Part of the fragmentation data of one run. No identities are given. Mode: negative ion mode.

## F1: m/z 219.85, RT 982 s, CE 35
> 204.82|74
> 201.86|100
> 175.71|11
> 173.82|11
> 157.69|21
> 146.02|10
> 132.00|2
> 112.85|5

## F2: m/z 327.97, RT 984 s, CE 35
> 310.13|7
> 309.45|13
> 307.86|4
> 300.19|3
> 291.98|5
> 283.53|5
> 282.05|100
> 265.76|4
> 264.11|3
> 240.12|5
> 235.84|30
> 226.96|4

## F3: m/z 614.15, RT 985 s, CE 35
> 596.96|27
> 595.57|100
> 586.39|38
> 569.67|11
> 568.70|7
> 529.63|65
> 526.17|8
> 525.50|17
> 507.72|28

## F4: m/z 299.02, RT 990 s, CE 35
> 254.91|3
> 253.06|100

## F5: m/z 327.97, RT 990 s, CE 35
> 312.82|2
> 311.23|6
> 285.18|3
> 281.91|100
> 235.97|24
> 235.01|2
> 231.99|3
> 226.90|6

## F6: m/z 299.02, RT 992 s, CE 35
> 255.06|2
> 253.04|100

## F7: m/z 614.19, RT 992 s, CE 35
> 599.97|29
> 595.93|55
> 575.94|27
> 567.68|34
> 554.59|100
> 551.97|37
> 545.76|25
> 539.62|88
> 400.22|68

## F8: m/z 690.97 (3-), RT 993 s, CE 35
> 667.63|61
> 662.92|36
> 659.71|100
> 657.28|86
> 655.31|68
> 644.69|49

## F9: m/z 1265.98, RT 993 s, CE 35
> 1106.01|100
> 1006.46|33

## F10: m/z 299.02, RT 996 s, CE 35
> 255.13|3
> 253.00|100

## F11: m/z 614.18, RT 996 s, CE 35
> 600.22|55
> 596.11|100
> 591.41|8
> 585.96|35
> 579.91|14
> 577.61|9
> 568.88|10
> 567.89|33
> 566.50|23
> 563.44|39
> 533.16|63
> 527.15|18
> 523.03|12
> 426.20|10

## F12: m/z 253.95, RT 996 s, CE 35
> 238.89|10
> 236.01|66
> 221.79|6
> 217.80|62
> 211.29|4
> 209.86|6
> 208.03|100
> 207.01|17
> 180.02|5
> 167.09|4
> 163.00|3
> 124.16|4

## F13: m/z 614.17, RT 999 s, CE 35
> 595.65|74
> 590.41|38
> 570.89|34
> 567.71|34
> 552.61|100
> 508.08|50

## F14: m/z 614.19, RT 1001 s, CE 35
> 596.52|30
> 572.89|100
> 567.72|40
> 551.95|61
> 550.90|30
> 526.93|28
> 523.58|9

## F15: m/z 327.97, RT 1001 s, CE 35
> 310.47|3
> 309.85|6
> 283.96|5
> 281.89|100
> 235.99|10
> 213.20|2

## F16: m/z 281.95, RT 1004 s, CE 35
> 263.95|5
> 253.95|2
> 245.95|7
> 237.94|6
> 235.96|100

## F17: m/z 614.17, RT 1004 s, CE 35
> 596.53|100
> 591.18|14
> 582.54|21
> 578.17|8
> 574.37|14
> 569.78|12
> 552.74|49
> 550.90|74
> 547.04|14
> 544.87|41
> 543.77|27
> 540.77|15
> 524.22|40

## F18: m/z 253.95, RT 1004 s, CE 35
> 253.95|3
> 235.97|22
> 225.87|6
> 217.92|40
> 211.23|3
> 207.96|100
> 171.05|4
> 163.05|2
> 117.83|2

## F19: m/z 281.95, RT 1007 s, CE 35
> 263.83|5
> 237.91|5
> 235.94|100
> 220.03|3

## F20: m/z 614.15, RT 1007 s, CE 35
> 596.87|17
> 584.20|77
> 570.87|18
> 568.60|100
> 559.80|17
> 551.76|23
> 525.11|11
> 507.79|6
> 496.81|25
> 319.90|30

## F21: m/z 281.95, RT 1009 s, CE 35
> 275.69|4
> 263.89|4
> 253.14|3
> 245.81|2
> 237.88|6
> 235.96|100

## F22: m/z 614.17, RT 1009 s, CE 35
> 614.31|25
> 605.89|57
> 603.13|76
> 595.92|71
> 573.21|67
> 570.83|14
> 568.93|100
> 552.95|15
> 552.00|21
> 541.05|21
> 467.90|33

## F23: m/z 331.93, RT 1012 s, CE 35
> 313.95|9
> 303.98|8
> 296.39|3
> 288.02|4
> 285.98|100
> 240.11|10
> 236.00|4

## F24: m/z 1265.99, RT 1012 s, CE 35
> 1106.28|100

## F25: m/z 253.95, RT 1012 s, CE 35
> 241.76|3
> 235.94|32
> 235.01|5
> 217.94|62
> 215.94|5
> 210.28|20
> 207.98|100
> 207.09|11
> 186.29|3
> 146.86|3

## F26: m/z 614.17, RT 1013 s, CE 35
> 598.74|18
> 597.49|24
> 591.91|11
> 590.80|100
> 570.31|22
> 568.45|16
> 567.73|19
> 552.78|31
> 534.25|13
> 526.02|26

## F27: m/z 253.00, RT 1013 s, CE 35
> 234.79|4
> 208.72|4
> 206.99|100

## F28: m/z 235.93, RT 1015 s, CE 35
> 220.95|13
> 191.83|25
> 145.92|100

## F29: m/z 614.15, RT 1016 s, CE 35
> 604.82|100
> 590.41|61
> 582.73|52
> 567.78|41
> 541.86|26
> 523.92|76
> 459.37|25

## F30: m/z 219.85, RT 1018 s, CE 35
> 219.93|10
> 204.84|46
> 201.90|100
> 200.84|4
> 199.74|2
> 187.94|3
> 183.96|22
> 175.97|45
> 175.17|11
> 127.98|6

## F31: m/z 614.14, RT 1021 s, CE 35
> 605.20|62
> 596.78|19
> 596.03|46
> 591.32|59
> 585.69|12
> 578.22|33
> 568.31|22
> 567.65|48
> 560.12|11
> 532.39|100
> 530.83|42
> 523.72|26
> 521.42|10

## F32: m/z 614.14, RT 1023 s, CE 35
> 607.87|14
> 605.33|100
> 603.48|12
> 598.01|3
> 570.90|24
> 569.85|6
> 567.83|43
> 559.07|21
> 520.05|9
> 465.57|11

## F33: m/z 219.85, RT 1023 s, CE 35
> 204.91|32
> 202.87|5
> 201.94|100
> 175.83|19
> 123.15|9

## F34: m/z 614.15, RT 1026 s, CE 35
> 607.14|100
> 605.55|44
> 595.88|12
> 574.79|39
> 569.08|45
> 551.99|13
> 534.10|10
> 523.83|9
> 509.22|15
> 351.18|34
> 308.09|14

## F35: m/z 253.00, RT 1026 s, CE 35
> 208.97|3
> 207.07|100

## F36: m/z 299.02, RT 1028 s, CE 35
> 253.01|100

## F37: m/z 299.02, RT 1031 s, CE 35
> 254.87|3
> 253.09|100

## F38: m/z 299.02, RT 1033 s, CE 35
> 263.38|2
> 254.99|4
> 253.03|100

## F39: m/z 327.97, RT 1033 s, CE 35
> 309.88|6
> 299.78|8
> 283.86|11
> 282.01|100
> 236.08|13

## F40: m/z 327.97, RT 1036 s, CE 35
> 309.28|4
> 281.96|100
> 259.95|2
> 235.52|3

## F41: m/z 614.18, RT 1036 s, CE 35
> 596.08|100
> 582.50|42
> 568.61|84
> 567.64|50
> 563.61|88
> 525.83|18

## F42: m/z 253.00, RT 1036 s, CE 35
> 207.07|100
> 162.88|2

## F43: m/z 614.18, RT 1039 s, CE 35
> 586.49|100
> 585.68|21
> 569.83|28
> 568.77|7
> 567.92|42
> 559.02|6
> 502.22|12
> 478.76|10
> 468.95|13
> 329.14|7

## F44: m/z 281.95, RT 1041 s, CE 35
> 264.04|5
> 253.90|3
> 245.92|4
> 237.96|5
> 235.98|100
> 149.76|2

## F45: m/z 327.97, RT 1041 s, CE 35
> 309.43|3
> 299.85|6
> 292.26|2
> 284.09|9
> 281.96|100
> 255.94|3
> 235.92|20

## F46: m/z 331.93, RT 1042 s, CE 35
> 323.02|5
> 313.81|7
> 303.70|2
> 285.98|100
> 275.12|4
> 271.99|3
> 244.30|5
> 239.86|10
> 234.90|2

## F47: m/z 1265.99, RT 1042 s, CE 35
> 1106.04|100
> 1005.95|29

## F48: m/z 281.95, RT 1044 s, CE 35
> 263.82|4
> 238.05|4
> 235.91|100

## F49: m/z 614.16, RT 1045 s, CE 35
> 613.79|47
> 610.00|16
> 597.12|48
> 595.88|100
> 591.06|53
> 569.94|32
> 567.68|32
> 566.50|25
> 546.06|17

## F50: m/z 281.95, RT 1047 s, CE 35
> 263.92|3
> 254.09|3
> 245.89|2
> 235.89|100

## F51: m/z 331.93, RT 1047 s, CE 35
> 313.83|8
> 285.95|100
> 285.20|2
> 239.85|5

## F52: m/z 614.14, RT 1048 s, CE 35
> 604.20|62
> 599.84|100
> 596.85|72
> 595.53|27
> 591.84|15
> 568.54|8
> 567.60|12
> 553.00|49
> 523.58|31
> 492.87|12

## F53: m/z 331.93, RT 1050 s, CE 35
> 317.10|5
> 313.84|5
> 310.12|4
> 288.12|2
> 287.32|7
> 286.01|100
> 244.03|3
> 239.86|7
> 235.97|2
> 226.82|4

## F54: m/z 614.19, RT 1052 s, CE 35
> 609.80|13
> 598.05|40
> 595.66|100
> 580.69|81
> 577.96|42
> 570.38|10
> 568.61|79
> 567.87|22
> 552.65|47
> 467.74|11
> 465.97|62

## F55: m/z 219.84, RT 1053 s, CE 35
> 219.69|3
> 205.00|38
> 204.02|7
> 201.80|100
> 193.13|8
> 191.34|6
> 183.82|14
> 177.18|7
> 176.20|16
> 174.55|12
> 162.97|3
> 145.94|8
> 74.10|8

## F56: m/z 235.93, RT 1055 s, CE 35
> 221.03|21
> 191.78|49
> 148.00|2
> 145.90|100

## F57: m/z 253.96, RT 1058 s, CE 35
> 238.00|3
> 235.82|93
> 217.89|100
> 215.64|13
> 211.23|4
> 208.98|9
> 208.02|93
> 207.09|27
> 82.01|6

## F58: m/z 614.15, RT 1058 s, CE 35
> 595.97|38
> 564.11|100
> 545.96|70
> 525.92|87

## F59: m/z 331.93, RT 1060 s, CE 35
> 322.46|2
> 303.80|3
> 295.87|2
> 287.89|3
> 285.93|100
> 275.63|2
> 251.94|6
> 240.09|5
> 196.24|2
> 193.30|2

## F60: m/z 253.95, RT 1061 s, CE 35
> 254.08|3
> 235.88|73
> 234.12|4
> 218.02|50
> 215.63|7
> 208.10|100
> 207.45|27
> 194.22|5

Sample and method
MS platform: LTQ-FT (Thermo Fisher Scientific)
This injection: blank injection
Title: LC-MS analysis of parsley
